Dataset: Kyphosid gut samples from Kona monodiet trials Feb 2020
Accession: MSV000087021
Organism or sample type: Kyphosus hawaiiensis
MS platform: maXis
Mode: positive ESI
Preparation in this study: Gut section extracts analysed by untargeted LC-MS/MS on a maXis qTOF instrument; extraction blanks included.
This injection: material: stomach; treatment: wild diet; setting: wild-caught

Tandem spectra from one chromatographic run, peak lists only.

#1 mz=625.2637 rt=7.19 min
622.029, 100%
623.033, 27%
540.006, 13%
477.989, 5%
625.264, 5%
558.018, 4%
393.972, 3%
475.992, 3%

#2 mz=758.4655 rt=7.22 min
758.467, 100%
184.074, 14%
686.409, 6%
586.359, 3%
687.412, 2%
658.418, 2%
146.982, 1%
587.360, 1%
659.422, 1%
185.077, 1%
688.418, 1%
756.552, 1%
573.482, 1%

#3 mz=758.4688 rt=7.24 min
758.468, 100%
184.074, 9%
686.412, 6%
586.360, 3%
687.413, 2%
658.416, 2%
659.420, 1%
146.981, 1%
587.359, 1%

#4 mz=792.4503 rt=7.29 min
792.452, 100%
720.396, 6%
184.074, 3%
620.342, 2%
721.393, 2%
692.400, 2%
790.558, 1%
621.344, 1%
693.406, 1%
722.400, 1%

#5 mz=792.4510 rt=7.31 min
792.452, 100%
720.395, 7%
620.344, 3%
692.400, 3%
721.399, 2%
184.075, 2%
621.344, 1%
693.403, 1%
790.575, 1%
722.399, 1%
601.262, 1%

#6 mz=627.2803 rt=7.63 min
627.279, 100%
624.035, 8%
270.987, 7%
625.266, 1%
625.028, 1%
542.018, 1%
345.024, 1%
624.361, 1%
216.924, 1%
288.996, 1%
592.252, 1%
505.227, 1%
624.235, 1%

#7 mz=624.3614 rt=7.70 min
622.029, 100%
624.362, 13%
540.007, 12%
558.016, 5%
477.990, 4%
393.972, 3%

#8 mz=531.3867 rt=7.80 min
531.386, 100%
195.003, 14%
339.291, 10%
176.992, 8%
441.233, 3%
437.203, 3%
269.041, 3%
489.291, 2%
340.288, 2%
459.253, 2%
473.301, 2%
529.241, 2%
196.008, 2%

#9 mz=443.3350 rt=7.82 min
443.334, 100%
81.070, 2%

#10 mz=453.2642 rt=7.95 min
153.018, 100%
205.053, 15%
154.021, 10%
91.055, 5%
93.070, 5%
201.164, 4%
117.071, 4%
173.134, 4%
129.073, 3%
131.084, 3%
127.041, 3%
450.318, 3%
145.103, 3%
119.084, 3%

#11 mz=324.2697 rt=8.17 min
324.271, 100%
174.129, 17%
91.054, 17%
173.131, 16%
134.097, 14%
159.116, 14%
133.102, 12%
283.240, 11%
95.085, 10%
119.085, 9%
131.084, 8%
117.073, 8%
161.131, 8%
145.102, 7%
187.148, 7%
129.071, 6%
147.114, 6%
107.084, 5%
143.086, 5%
132.082, 5%
157.101, 5%
135.114, 5%

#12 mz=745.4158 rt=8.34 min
184.074, 100%
745.412, 94%
701.428, 7%
727.403, 7%
185.075, 6%
347.221, 5%
702.418, 5%
728.405, 4%
333.206, 4%
743.397, 4%

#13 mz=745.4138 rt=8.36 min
184.074, 100%
745.416, 54%
185.078, 9%
701.420, 6%
727.408, 4%
186.080, 3%

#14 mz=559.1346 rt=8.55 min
559.132, 100%
486.434, 14%
556.429, 13%
123.117, 9%
184.887, 6%
198.979, 5%

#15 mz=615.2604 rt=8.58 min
539.243, 100%
613.466, 55%
540.246, 38%
541.247, 9%
612.407, 6%
510.209, 5%

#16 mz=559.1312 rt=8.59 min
559.132, 100%
486.430, 20%
123.116, 14%
184.888, 8%
487.437, 5%

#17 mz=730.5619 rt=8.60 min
730.562, 100%
184.074, 59%
446.353, 3%
125.001, 2%
520.365, 2%
428.341, 2%

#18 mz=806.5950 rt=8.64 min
806.593, 100%
184.074, 65%
804.574, 7%
185.077, 3%
522.377, 2%

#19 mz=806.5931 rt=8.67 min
806.592, 100%
184.074, 49%
804.576, 4%
185.077, 2%

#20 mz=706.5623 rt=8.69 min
706.561, 100%
184.074, 46%
704.544, 4%
446.350, 2%
496.366, 1%
185.077, 1%

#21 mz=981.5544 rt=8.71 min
981.554, 100%
679.330, 7%
705.346, 3%
680.333, 3%
819.505, 1%
706.349, 1%
681.339, 1%

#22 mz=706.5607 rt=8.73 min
706.563, 100%
184.074, 57%
704.549, 4%
446.349, 3%
185.077, 3%
478.354, 2%

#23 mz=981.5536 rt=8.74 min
981.554, 100%
679.336, 8%
680.335, 3%
705.344, 2%
819.490, 1%
706.351, 1%
587.227, 1%
820.505, 1%
756.547, 1%
681.326, 1%

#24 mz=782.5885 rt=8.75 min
782.591, 100%
184.074, 42%
780.580, 9%
599.502, 9%
146.983, 8%
723.491, 7%
577.518, 5%
724.496, 3%
779.458, 3%
600.501, 2%
185.079, 2%
496.360, 2%
578.527, 2%
86.095, 2%
121.101, 2%
611.224, 2%
522.377, 2%

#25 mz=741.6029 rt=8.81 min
184.074, 100%
380.316, 15%
681.416, 14%
682.415, 8%
185.077, 8%
381.319, 5%
124.999, 4%

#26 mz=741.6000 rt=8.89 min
184.074, 100%
185.076, 9%
380.315, 6%
381.319, 3%

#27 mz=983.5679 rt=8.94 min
983.570, 100%
981.550, 11%
681.351, 5%
682.348, 3%
705.341, 2%
679.345, 1%
821.526, 1%
706.358, 1%
783.569, 1%
680.339, 1%

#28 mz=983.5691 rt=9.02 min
983.570, 100%
981.550, 5%
681.340, 4%
679.335, 3%
821.520, 2%
705.352, 2%
682.349, 2%
707.368, 2%
680.331, 1%
706.341, 1%
782.562, 1%
446.715, 1%
519.289, 1%

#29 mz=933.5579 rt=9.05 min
933.554, 100%
631.330, 7%
305.980, 6%
184.076, 6%
767.472, 4%
706.343, 4%
627.499, 4%

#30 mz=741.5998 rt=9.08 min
184.074, 100%
380.317, 14%
185.076, 9%
439.394, 3%
